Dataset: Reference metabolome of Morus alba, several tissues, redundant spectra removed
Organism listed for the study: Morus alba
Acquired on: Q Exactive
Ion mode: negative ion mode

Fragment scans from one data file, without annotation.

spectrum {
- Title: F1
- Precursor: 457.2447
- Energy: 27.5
m/z | intensidade
59.0125 | 100
71.0126 | 19
73.0282 | 13
83.0127 | 4
85.0283 | 5
89.0232 | 7
93.0334 | 41
101.0233 | 14
113.0235 | 9
137.0235 | 69
138.0269 | 3
161.0443 | 3
173.0446 | 3
191.0554 | 7
}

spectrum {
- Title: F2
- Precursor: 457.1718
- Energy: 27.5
m/z | intensidade
59.0125 | 100
71.0126 | 9
73.0282 | 3
85.0282 | 3
89.0232 | 4
101.0233 | 6
113.0233 | 5
121.0286 | 4
173.0450 | 3
191.0554 | 6
}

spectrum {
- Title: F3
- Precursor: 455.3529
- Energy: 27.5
m/z | intensidade
59.0126 | 1
69.5266 | 2
69.5308 | 1
455.3530 | 100
}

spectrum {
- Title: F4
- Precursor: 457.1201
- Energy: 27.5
m/z | intensidade
59.0125 | 2
71.0125 | 34
89.0232 | 3
115.0026 | 100
116.0059 | 3
135.0444 | 2
152.0108 | 2
341.1085 | 2
}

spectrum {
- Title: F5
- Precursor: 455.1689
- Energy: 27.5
m/z | intensidade
59.0125 | 10
71.0125 | 3
78.9578 | 33
83.0490 | 10
84.0203 | 3
152.9949 | 42
163.1120 | 8
165.1278 | 4
171.0054 | 3
209.1177 | 100
210.1213 | 6
227.0327 | 4
227.1285 | 14
455.1685 | 67
}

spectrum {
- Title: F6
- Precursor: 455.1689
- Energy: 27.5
m/z | intensidade
59.0125 | 15
78.9578 | 52
93.0336 | 4
137.0234 | 5
152.9949 | 59
165.1278 | 22
171.0053 | 10
183.1383 | 100
184.1412 | 7
227.0326 | 4
227.1284 | 43
228.1320 | 4
363.1220 | 5
455.1686 | 93
}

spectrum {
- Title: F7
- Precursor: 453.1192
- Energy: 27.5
m/z | intensidade
109.0284 | 59
135.0442 | 59
159.0442 | 55
173.0598 | 33
176.0473 | 30
187.0756 | 18
205.0864 | 41
215.0708 | 34
217.0865 | 100
226.0634 | 19
229.0867 | 31
255.1024 | 44
321.1130 | 32
365.1392 | 61
}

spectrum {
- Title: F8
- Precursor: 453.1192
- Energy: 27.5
m/z | intensidade
109.0284 | 52
135.0442 | 64
159.0443 | 51
173.0601 | 32
176.0471 | 26
187.0757 | 23
205.0863 | 31
215.0708 | 43
217.0866 | 100
226.0632 | 20
229.0865 | 27
255.1024 | 44
321.1133 | 24
365.1394 | 52
}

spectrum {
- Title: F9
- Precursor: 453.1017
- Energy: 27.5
m/z | intensidade
59.0126 | 2
71.0125 | 2
78.9578 | 100
110.8981 | 3
110.9842 | 96
112.9870 | 3
145.0132 | 3
453.1047 | 14
}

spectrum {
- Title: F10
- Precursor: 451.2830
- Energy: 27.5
m/z | intensidade
78.9578 | 14
110.9841 | 10
167.0107 | 12
185.0214 | 3
283.2641 | 100
284.2675 | 11
451.2831 | 17
}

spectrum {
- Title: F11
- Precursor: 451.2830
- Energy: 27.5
m/z | intensidade
78.9578 | 18
110.9841 | 11
167.0107 | 12
185.0212 | 3
283.2641 | 100
284.2676 | 11
451.2829 | 18
}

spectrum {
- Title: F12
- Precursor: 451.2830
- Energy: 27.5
m/z | intensidade
69.9347 | 3
78.9578 | 13
110.9841 | 12
167.0108 | 12
185.0208 | 3
283.2642 | 100
284.2679 | 13
451.2817 | 21
}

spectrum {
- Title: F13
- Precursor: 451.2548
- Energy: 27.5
m/z | intensidade
59.0125 | 100
71.0125 | 11
73.0282 | 5
83.0128 | 2
85.0282 | 5
89.0231 | 10
101.0233 | 10
113.0233 | 5
119.0341 | 5
161.0445 | 6
167.0341 | 4
191.0559 | 3
391.2337 | 6
451.2609 | 7
}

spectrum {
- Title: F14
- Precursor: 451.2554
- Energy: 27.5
m/z | intensidade
59.0125 | 100
71.0126 | 25
73.0282 | 9
85.0283 | 9
88.9867 | 8
89.0232 | 16
101.0233 | 19
113.0234 | 10
119.0339 | 8
161.0448 | 6
191.0557 | 5
289.2022 | 5
391.2346 | 11
451.2596 | 15
}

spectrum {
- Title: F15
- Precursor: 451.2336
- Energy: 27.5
m/z | intensidade
59.0126 | 9
72.9918 | 5
96.9589 | 10
99.0076 | 4
113.9947 | 6
156.0053 | 5
174.0161 | 100
175.0191 | 3
286.0467 | 3
289.2171 | 4
309.1133 | 10
351.2176 | 9
391.2110 | 6
451.2299 | 3
}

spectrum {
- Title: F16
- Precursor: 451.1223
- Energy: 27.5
m/z | intensidade
59.0125 | 25
71.0126 | 11
78.9578 | 15
87.0074 | 7
89.0232 | 27
101.0232 | 18
108.9008 | 19
113.0232 | 8
119.0338 | 8
165.0397 | 9
179.0554 | 12
415.1455 | 100
416.1486 | 9
451.1218 | 69
}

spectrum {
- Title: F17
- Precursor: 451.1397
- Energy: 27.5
m/z | intensidade
65.0383 | 3
109.0284 | 62
110.0318 | 2
153.0184 | 100
154.0218 | 4
}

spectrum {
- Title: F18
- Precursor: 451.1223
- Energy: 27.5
m/z | intensidade
59.0125 | 25
71.0126 | 11
78.9578 | 15
87.0074 | 7
89.0232 | 27
101.0232 | 18
108.9008 | 19
113.0232 | 8
119.0338 | 8
165.0397 | 9
179.0554 | 12
415.1455 | 100
416.1486 | 9
451.1218 | 69
}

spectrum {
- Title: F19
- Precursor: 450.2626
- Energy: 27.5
m/z | intensidade
59.0124 | 3
78.9578 | 100
96.9684 | 6
140.0110 | 15
152.9949 | 17
171.0056 | 15
196.0376 | 3
214.0480 | 29
253.2167 | 8
450.2624 | 49
}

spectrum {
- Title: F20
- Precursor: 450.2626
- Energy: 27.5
m/z | intensidade
59.0124 | 3
78.9578 | 100
96.9684 | 6
140.0110 | 15
152.9949 | 17
171.0056 | 15
196.0376 | 3
214.0480 | 29
253.2167 | 8
450.2624 | 49
}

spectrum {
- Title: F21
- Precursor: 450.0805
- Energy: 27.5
m/z | intensidade
59.0125 | 100
71.0125 | 19
85.0282 | 19
89.0232 | 13
93.0334 | 20
101.0233 | 11
109.0285 | 8
113.0233 | 8
173.0448 | 21
191.0554 | 90
217.0321 | 7
267.0293 | 7
416.0528 | 10
417.0617 | 7
}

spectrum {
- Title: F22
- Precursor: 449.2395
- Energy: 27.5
m/z | intensidade
59.0125 | 100
60.0160 | 2
71.0125 | 10
73.0283 | 3
85.0282 | 3
89.0232 | 6
101.0232 | 6
113.0234 | 4
119.0336 | 3
161.0446 | 4
191.0559 | 2
275.0924 | 3
}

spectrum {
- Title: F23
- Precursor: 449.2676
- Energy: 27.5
m/z | intensidade
59.0124 | 3
78.9578 | 7
110.9841 | 5
148.0526 | 2
167.0108 | 4
185.0218 | 3
281.2486 | 100
282.2522 | 9
449.2668 | 7
}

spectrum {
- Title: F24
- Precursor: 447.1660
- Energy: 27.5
m/z | intensidade
59.0125 | 27
88.9868 | 13
93.0334 | 7
119.0491 | 100
135.0441 | 17
147.0440 | 14
161.0598 | 20
165.0548 | 83
179.0705 | 12
227.0349 | 7
255.0294 | 10
284.0329 | 8
285.1130 | 95
286.1167 | 8
}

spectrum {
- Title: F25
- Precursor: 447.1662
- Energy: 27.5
m/z | intensidade
59.0125 | 9
93.0333 | 13
119.0492 | 100
135.0440 | 19
147.0441 | 21
149.0598 | 4
161.0599 | 50
165.0549 | 88
166.0584 | 4
179.0706 | 16
243.0661 | 11
267.1017 | 9
285.1131 | 79
286.1160 | 7
}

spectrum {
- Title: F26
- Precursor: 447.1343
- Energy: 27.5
m/z | intensidade
59.0125 | 2
62.9628 | 1
78.9578 | 47
96.9592 | 1
96.9685 | 3
149.0000 | 20
152.9947 | 2
158.9244 | 2
179.0109 | 3
205.1594 | 1
417.1236 | 1
431.1042 | 3
447.1344 | 100
}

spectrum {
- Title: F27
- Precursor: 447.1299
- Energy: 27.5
m/z | intensidade
59.0125 | 10
69.0333 | 72
79.0175 | 11
97.0283 | 41
107.0127 | 49
108.0208 | 14
109.0286 | 10
123.0079 | 10
125.0234 | 100
151.0028 | 85
153.0184 | 15
177.0187 | 13
242.0583 | 99
243.0658 | 57
}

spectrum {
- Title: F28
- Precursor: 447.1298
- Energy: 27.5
m/z | intensidade
59.0125 | 4
91.0178 | 8
93.0334 | 48
108.0205 | 9
109.0287 | 2
123.0077 | 3
135.0078 | 8
137.0235 | 100
138.0268 | 4
152.0107 | 9
243.0660 | 42
244.0694 | 4
387.1086 | 2
}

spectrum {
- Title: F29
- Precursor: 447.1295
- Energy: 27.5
m/z | intensidade
59.0125 | 2
91.0177 | 19
108.0205 | 24
109.0285 | 10
123.0077 | 7
135.0078 | 16
137.0234 | 4
152.0105 | 22
153.0185 | 10
243.0659 | 100
244.0692 | 7
297.0614 | 2
}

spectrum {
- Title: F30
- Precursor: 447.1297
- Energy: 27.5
m/z | intensidade
59.0125 | 5
91.0177 | 3
93.0334 | 49
108.0206 | 3
135.0078 | 3
137.0235 | 100
138.0268 | 3
152.0108 | 3
227.0346 | 32
243.0661 | 16
255.0297 | 42
256.0356 | 6
284.0327 | 32
285.0401 | 15
}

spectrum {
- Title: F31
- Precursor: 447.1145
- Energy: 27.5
m/z | intensidade
59.0125 | 50
71.0125 | 11
89.0232 | 16
123.0077 | 16
124.0156 | 24
125.0234 | 63
133.0495 | 19
149.9949 | 28
151.0030 | 14
168.0056 | 100
169.0132 | 22
191.0557 | 7
313.0565 | 11
447.1144 | 100
}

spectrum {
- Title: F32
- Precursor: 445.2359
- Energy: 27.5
m/z | intensidade
78.9577 | 4
110.9843 | 4
167.0102 | 2
185.0211 | 4
277.2172 | 100
278.2208 | 11
445.2367 | 4
}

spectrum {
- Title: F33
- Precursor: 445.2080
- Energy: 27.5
m/z | intensidade
59.0125 | 100
71.0126 | 16
85.0283 | 2
89.0232 | 29
101.0232 | 8
113.0234 | 7
119.0340 | 10
143.0345 | 2
161.0448 | 5
179.0556 | 13
}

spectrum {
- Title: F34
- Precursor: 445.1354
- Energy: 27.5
m/z | intensidade
57.0333 | 41
59.0125 | 25
71.0125 | 4
89.0232 | 4
93.0335 | 3
99.0440 | 53
101.0232 | 19
121.0285 | 25
139.0392 | 6
161.0447 | 100
162.0479 | 3
255.0289 | 5
283.0253 | 8
445.1344 | 18
}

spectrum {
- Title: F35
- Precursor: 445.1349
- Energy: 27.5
m/z | intensidade
59.0124 | 6
71.0125 | 17
73.0283 | 5
85.0281 | 7
89.0231 | 100
101.0231 | 8
113.0233 | 7
122.0362 | 13
123.0443 | 12
133.0494 | 13
161.0447 | 20
191.0557 | 4
285.0983 | 7
445.1361 | 10
}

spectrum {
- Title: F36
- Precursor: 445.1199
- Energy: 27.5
m/z | intensidade
59.0125 | 13
71.0126 | 5
75.0075 | 75
78.9581 | 2
89.0232 | 8
101.0228 | 2
103.0025 | 100
104.0339 | 7
119.0339 | 3
179.0555 | 3
341.1099 | 9
}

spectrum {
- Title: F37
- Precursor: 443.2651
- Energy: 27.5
m/z | intensidade
59.0125 | 100
70.0117 | 4
96.9591 | 7
121.0279 | 4
197.1180 | 3
291.1969 | 4
309.2074 | 9
}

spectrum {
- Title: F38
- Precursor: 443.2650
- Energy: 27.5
m/z | intensidade
59.0125 | 100
96.9588 | 2
197.1173 | 2
291.1966 | 2
309.2066 | 6
}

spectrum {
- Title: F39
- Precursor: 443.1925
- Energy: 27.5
m/z | intensidade
59.0125 | 62
71.0126 | 20
73.0282 | 15
83.0126 | 5
85.0282 | 9
89.0231 | 5
101.0233 | 15
113.0234 | 7
123.0807 | 3
161.0449 | 3
177.1281 | 6
221.1181 | 6
401.1817 | 5
443.1920 | 100
}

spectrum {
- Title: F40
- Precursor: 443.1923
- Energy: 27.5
m/z | intensidade
59.0125 | 34
71.0126 | 32
71.0939 | 3
73.0282 | 6
83.0128 | 4
85.0283 | 13
87.0073 | 3
89.0231 | 20
95.0127 | 3
101.0233 | 22
113.0234 | 11
119.0339 | 10
191.0562 | 4
443.1923 | 100
}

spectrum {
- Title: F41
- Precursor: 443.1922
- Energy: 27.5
m/z | intensidade
57.0332 | 5
59.0126 | 85
71.0126 | 29
73.0283 | 18
83.0126 | 7
85.0283 | 11
89.0232 | 7
101.0233 | 20
113.0234 | 9
123.0805 | 5
161.0448 | 5
177.1277 | 6
221.1182 | 5
443.1922 | 100
}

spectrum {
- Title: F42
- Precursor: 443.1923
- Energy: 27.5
m/z | intensidade
57.0332 | 4
59.0126 | 92
71.0126 | 26
73.0282 | 18
83.0127 | 5
85.0283 | 12
89.0232 | 8
101.0233 | 20
113.0234 | 12
123.0807 | 7
161.0441 | 4
177.1279 | 6
221.1181 | 7
443.1923 | 100
}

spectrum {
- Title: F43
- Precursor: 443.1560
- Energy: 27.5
m/z | intensidade
59.0125 | 100
71.0126 | 34
73.0282 | 19
83.0127 | 5
85.0282 | 15
89.0232 | 8
99.0076 | 8
101.0233 | 26
113.0234 | 15
161.0447 | 10
177.1278 | 4
269.1030 | 17
315.0731 | 5
401.1446 | 22
}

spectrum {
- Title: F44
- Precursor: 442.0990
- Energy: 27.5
m/z | intensidade
59.0125 | 13
71.0125 | 11
72.9919 | 8
85.0283 | 15
87.0076 | 10
88.9869 | 10
93.0336 | 11
119.0492 | 21
137.0235 | 10
163.0390 | 22
173.0447 | 13
191.0554 | 100
232.0253 | 14
250.0357 | 26
}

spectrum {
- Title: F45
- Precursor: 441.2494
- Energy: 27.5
m/z | intensidade
59.0125 | 100
289.1792 | 2
307.1906 | 3
}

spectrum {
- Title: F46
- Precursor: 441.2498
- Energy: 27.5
m/z | intensidade
59.0125 | 100
71.0126 | 7
85.0285 | 3
93.0334 | 20
101.0233 | 4
113.0231 | 4
137.0235 | 33
139.1117 | 4
191.0553 | 4
201.1126 | 5
215.1283 | 9
293.2123 | 8
333.2086 | 2
381.1569 | 3
}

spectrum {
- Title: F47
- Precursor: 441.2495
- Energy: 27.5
m/z | intensidade
59.0125 | 100
289.1810 | 3
307.1917 | 3
}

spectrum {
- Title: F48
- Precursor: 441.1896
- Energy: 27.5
m/z | intensidade
59.0123 | 100
71.0125 | 70
85.0282 | 34
89.0230 | 32
93.0333 | 46
107.0487 | 29
119.0488 | 68
123.0439 | 28
137.0234 | 48
163.0394 | 86
173.0438 | 33
191.0556 | 66
237.0762 | 67
441.1884 | 86
}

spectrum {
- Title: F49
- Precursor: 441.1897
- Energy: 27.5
m/z | intensidade
59.0125 | 87
69.9522 | 100
71.0125 | 44
75.0074 | 40
85.0283 | 41
93.0333 | 42
101.0234 | 41
108.0205 | 68
109.0288 | 37
119.0491 | 53
152.0102 | 77
163.0390 | 51
191.0556 | 94
441.1888 | 63
}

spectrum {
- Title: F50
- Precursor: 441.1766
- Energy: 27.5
m/z | intensidade
59.0125 | 12
71.0126 | 2
121.0284 | 100
122.0318 | 4
}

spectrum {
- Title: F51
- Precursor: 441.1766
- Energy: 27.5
m/z | intensidade
59.0125 | 15
71.0126 | 2
93.0334 | 7
121.0285 | 100
122.0318 | 4
137.0235 | 15
}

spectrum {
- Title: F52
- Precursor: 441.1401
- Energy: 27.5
m/z | intensidade
59.0125 | 10
71.0125 | 4
89.0232 | 13
119.0492 | 100
120.0526 | 4
133.0497 | 7
163.0392 | 89
164.0426 | 4
219.0659 | 2
307.0821 | 3
325.0925 | 4
441.1339 | 2
}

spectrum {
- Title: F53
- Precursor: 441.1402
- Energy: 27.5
m/z | intensidade
59.0125 | 76
71.0126 | 30
73.0281 | 34
83.0126 | 9
101.0232 | 24
107.0490 | 21
113.0234 | 7
157.0649 | 24
175.0757 | 28
191.0553 | 9
201.0550 | 38
219.0657 | 100
423.1292 | 30
441.1377 | 26
}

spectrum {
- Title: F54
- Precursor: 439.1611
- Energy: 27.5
m/z | intensidade
59.0126 | 2
93.0334 | 66
94.0367 | 2
137.0235 | 100
138.0269 | 4
}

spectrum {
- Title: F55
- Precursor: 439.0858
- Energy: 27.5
m/z | intensidade
78.9578 | 45
96.9684 | 100
}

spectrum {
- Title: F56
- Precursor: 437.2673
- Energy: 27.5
m/z | intensidade
78.9578 | 20
110.9842 | 10
152.9948 | 4
167.0106 | 14
185.0209 | 3
269.2484 | 100
270.2518 | 9
437.2670 | 14
}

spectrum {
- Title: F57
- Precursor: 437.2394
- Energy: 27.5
m/z | intensidade
59.0125 | 100
71.0125 | 7
85.0284 | 2
101.0231 | 4
161.0449 | 2
259.0607 | 4
274.0858 | 2
335.2072 | 11
}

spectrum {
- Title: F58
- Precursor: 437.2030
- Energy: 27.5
m/z | intensidade
59.0125 | 100
71.0126 | 11
73.0282 | 4
85.0282 | 5
87.0076 | 2
89.0232 | 4
93.0337 | 2
101.0232 | 4
109.0286 | 2
113.0233 | 5
161.0447 | 5
173.0443 | 3
191.0559 | 8
377.1840 | 3
}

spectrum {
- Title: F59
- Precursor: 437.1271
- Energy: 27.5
m/z | intensidade
59.0125 | 13
91.0540 | 8
109.0284 | 18
120.9955 | 70
121.0284 | 10
135.0441 | 100
136.0477 | 3
148.0520 | 4
160.0519 | 3
163.0751 | 5
175.0757 | 4
193.0864 | 17
315.1238 | 50
316.1273 | 4
}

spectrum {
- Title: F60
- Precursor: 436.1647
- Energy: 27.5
m/z | intensidade
59.0125 | 100
71.0125 | 4
85.0282 | 3
89.0232 | 5
93.0334 | 3
101.0231 | 2
108.0206 | 2
109.0283 | 3
152.0110 | 2
173.0444 | 2
191.0554 | 12
201.1125 | 6
229.0140 | 2
}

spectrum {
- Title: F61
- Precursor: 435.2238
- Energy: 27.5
m/z | intensidade
59.0125 | 100
71.0126 | 3
87.0440 | 28
125.0236 | 3
167.0339 | 5
191.0551 | 4
273.0771 | 6
435.2207 | 4
}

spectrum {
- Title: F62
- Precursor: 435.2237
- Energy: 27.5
m/z | intensidade
59.0125 | 22
87.0439 | 100
88.0472 | 2
103.0390 | 11
}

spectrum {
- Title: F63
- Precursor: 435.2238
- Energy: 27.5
m/z | intensidade
59.0125 | 100
71.0124 | 3
85.0283 | 2
93.0335 | 3
109.0286 | 2
135.0440 | 6
173.0447 | 4
176.0394 | 4
179.0339 | 5
191.0555 | 7
373.2596 | 4
}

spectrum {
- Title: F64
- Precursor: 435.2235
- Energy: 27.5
m/z | intensidade
59.0125 | 100
123.0440 | 4
167.0341 | 9
273.0768 | 13
435.2228 | 7
}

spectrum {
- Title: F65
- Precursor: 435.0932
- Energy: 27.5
m/z | intensidade
59.0125 | 7
71.0125 | 2
85.0282 | 2
93.0333 | 73
94.0366 | 2
108.0205 | 67
109.0285 | 29
137.0234 | 100
138.0266 | 4
152.0105 | 88
153.0184 | 35
297.0615 | 23
315.0722 | 20
435.0928 | 90
}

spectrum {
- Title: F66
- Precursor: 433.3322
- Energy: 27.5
m/z | intensidade
59.0125 | 5
69.9419 | 3
78.9577 | 4
107.0491 | 10
122.0363 | 6
135.0441 | 100
136.0471 | 3
152.9948 | 9
417.3010 | 3
418.3095 | 5
433.3322 | 77
}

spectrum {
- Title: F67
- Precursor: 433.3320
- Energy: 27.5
m/z | intensidade
59.0125 | 2
78.9577 | 3
107.0491 | 11
122.0362 | 5
135.0441 | 100
136.0472 | 5
152.9948 | 6
161.0598 | 2
345.2435 | 2
418.3090 | 5
431.3164 | 5
433.3319 | 62
}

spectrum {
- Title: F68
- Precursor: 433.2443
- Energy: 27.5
m/z | intensidade
59.0125 | 100
71.0125 | 8
73.0282 | 4
85.0283 | 3
89.0232 | 6
101.0232 | 7
113.0234 | 4
119.0490 | 3
122.0362 | 3
151.0028 | 3
161.0447 | 2
271.0613 | 7
373.2243 | 3
}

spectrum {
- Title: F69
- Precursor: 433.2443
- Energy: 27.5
m/z | intensidade
59.0125 | 100
71.0125 | 49
72.9917 | 4
73.0282 | 8
85.0282 | 15
89.0232 | 42
95.0126 | 4
101.0232 | 29
113.0233 | 18
119.0339 | 18
128.0344 | 4
161.0444 | 10
179.0558 | 6
387.2029 | 4
}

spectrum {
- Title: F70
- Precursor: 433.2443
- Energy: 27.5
m/z | intensidade
59.0125 | 100
71.0125 | 5
85.0282 | 3
89.0232 | 2
101.0232 | 3
109.0284 | 5
113.0234 | 3
135.0441 | 3
161.0235 | 6
271.0620 | 2
}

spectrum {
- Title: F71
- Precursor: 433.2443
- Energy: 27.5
m/z | intensidade
59.0125 | 100
71.0125 | 5
85.0282 | 3
89.0232 | 2
101.0232 | 3
109.0284 | 5
113.0234 | 3
135.0441 | 3
161.0235 | 6
271.0620 | 2
}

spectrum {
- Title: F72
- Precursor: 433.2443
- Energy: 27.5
m/z | intensidade
59.0125 | 100
71.0126 | 6
73.0281 | 2
85.0282 | 3
89.0232 | 4
101.0234 | 4
113.0233 | 3
119.0489 | 3
151.0029 | 3
161.0444 | 2
271.0615 | 6
}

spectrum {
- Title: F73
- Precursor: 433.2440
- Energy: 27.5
m/z | intensidade
59.0125 | 100
71.0125 | 46
72.9920 | 4
73.0282 | 9
85.0282 | 14
87.0076 | 4
89.0232 | 40
101.0233 | 28
113.0233 | 17
119.0340 | 16
128.0345 | 5
161.0446 | 9
179.0554 | 5
387.2022 | 5
}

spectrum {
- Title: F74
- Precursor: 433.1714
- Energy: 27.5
m/z | intensidade
57.0333 | 6
59.0125 | 100
71.0126 | 38
73.0282 | 7
85.0282 | 14
89.0231 | 32
101.0233 | 24
113.0234 | 14
119.0338 | 10
135.0439 | 6
151.0391 | 6
191.0555 | 10
191.1073 | 6
345.1179 | 8
}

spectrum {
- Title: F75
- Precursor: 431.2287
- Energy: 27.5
m/z | intensidade
59.0125 | 100
71.0126 | 5
85.0283 | 3
89.0232 | 4
93.0333 | 3
101.0232 | 3
113.0234 | 2
119.0340 | 2
191.0555 | 7
257.0817 | 2
}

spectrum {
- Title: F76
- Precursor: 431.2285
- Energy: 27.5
m/z | intensidade
59.0125 | 100
71.0125 | 14
73.0281 | 4
85.0282 | 5
89.0232 | 6
99.0439 | 4
101.0232 | 9
113.0233 | 6
119.0342 | 2
161.0447 | 7
207.1387 | 5
251.1285 | 16
269.1392 | 3
371.2068 | 13
}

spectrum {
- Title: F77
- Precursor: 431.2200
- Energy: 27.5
m/z | intensidade
78.9578 | 52
96.9684 | 6
152.9949 | 100
171.0056 | 4
431.2193 | 5
}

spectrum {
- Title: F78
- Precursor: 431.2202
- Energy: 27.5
m/z | intensidade
78.9578 | 75
96.9684 | 6
152.9949 | 100
171.0057 | 3
431.2199 | 7
}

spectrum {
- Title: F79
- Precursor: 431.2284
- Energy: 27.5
m/z | intensidade
57.0332 | 3
59.0125 | 8
97.0647 | 11
123.0805 | 6
125.0961 | 100
126.0994 | 4
169.0859 | 3
187.0968 | 89
188.0998 | 4
261.1341 | 26
431.2282 | 46
}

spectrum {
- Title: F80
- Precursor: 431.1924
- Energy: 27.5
m/z | intensidade
59.0125 | 46
71.0126 | 11
73.0282 | 13
83.0126 | 14
99.0440 | 14
101.0232 | 10
113.0233 | 6
207.1385 | 12
209.1177 | 37
225.1488 | 6
251.1283 | 6
269.1393 | 100
270.1425 | 6
311.1509 | 6
}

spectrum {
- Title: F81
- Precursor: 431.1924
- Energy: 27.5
m/z | intensidade
59.0125 | 46
71.0126 | 11
73.0282 | 13
83.0126 | 14
99.0440 | 14
101.0232 | 10
113.0233 | 6
207.1385 | 12
209.1177 | 37
225.1488 | 6
251.1283 | 6
269.1393 | 100
270.1425 | 6
311.1509 | 6
}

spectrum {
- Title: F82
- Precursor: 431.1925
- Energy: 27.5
m/z | intensidade
59.0125 | 69
71.0126 | 18
73.0282 | 19
83.0126 | 20
99.0440 | 15
101.0233 | 14
113.0234 | 12
207.1386 | 12
209.1178 | 38
225.1492 | 8
269.1395 | 100
270.1432 | 7
371.1693 | 7
431.1918 | 10
}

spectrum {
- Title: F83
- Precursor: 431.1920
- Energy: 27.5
m/z | intensidade
59.0125 | 94
71.0125 | 28
85.0282 | 6
89.0232 | 21
99.0440 | 24
101.0232 | 18
113.0232 | 10
119.0338 | 7
189.1277 | 5
207.1384 | 28
251.1285 | 100
252.1319 | 8
371.2083 | 6
431.1913 | 39
}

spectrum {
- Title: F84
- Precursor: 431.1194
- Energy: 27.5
m/z | intensidade
71.0126 | 11
85.0281 | 6
87.0075 | 3
89.0232 | 28
101.0232 | 4
108.0205 | 93
109.0285 | 76
133.0495 | 11
152.0105 | 100
153.0185 | 48
297.0619 | 10
315.0720 | 21
387.0931 | 12
431.1190 | 97
}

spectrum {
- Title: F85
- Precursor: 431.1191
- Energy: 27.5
m/z | intensidade
59.0125 | 9
71.0126 | 13
85.0282 | 8
87.0076 | 6
89.0232 | 47
108.0205 | 84
109.0284 | 88
133.0498 | 14
152.0106 | 98
153.0185 | 69
297.0615 | 11
315.0720 | 21
387.0924 | 14
431.1186 | 100
}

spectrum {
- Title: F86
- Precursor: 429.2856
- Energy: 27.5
m/z | intensidade
59.0125 | 100
71.0125 | 2
89.0232 | 2
96.9589 | 3
136.0154 | 7
295.2278 | 10
}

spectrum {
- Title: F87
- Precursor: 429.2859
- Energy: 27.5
m/z | intensidade
59.0125 | 100
69.9341 | 5
96.9591 | 4
185.0215 | 2
295.2280 | 8
341.2158 | 2
}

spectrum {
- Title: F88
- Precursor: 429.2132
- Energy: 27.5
m/z | intensidade
59.0125 | 100
71.0125 | 9
73.0283 | 4
85.0282 | 3
89.0232 | 10
101.0233 | 7
113.0233 | 5
119.0340 | 4
369.1897 | 3
387.2030 | 4
}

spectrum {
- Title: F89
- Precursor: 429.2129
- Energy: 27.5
m/z | intensidade
59.0125 | 100
71.0126 | 4
73.0282 | 2
89.0231 | 2
101.0232 | 3
113.0233 | 2
}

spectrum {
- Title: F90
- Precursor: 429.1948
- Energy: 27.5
m/z | intensidade
99.9246 | 5
100.9324 | 3
115.9196 | 100
116.9197 | 5
116.9275 | 6
172.9539 | 6
429.1949 | 3
}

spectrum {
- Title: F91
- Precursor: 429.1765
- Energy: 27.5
m/z | intensidade
59.0125 | 100
71.0126 | 20
73.0281 | 13
83.0126 | 5
89.0232 | 14
101.0232 | 15
113.0234 | 8
119.0339 | 6
187.1121 | 5
223.1336 | 22
249.1132 | 7
267.1237 | 19
387.2046 | 6
429.1703 | 5
}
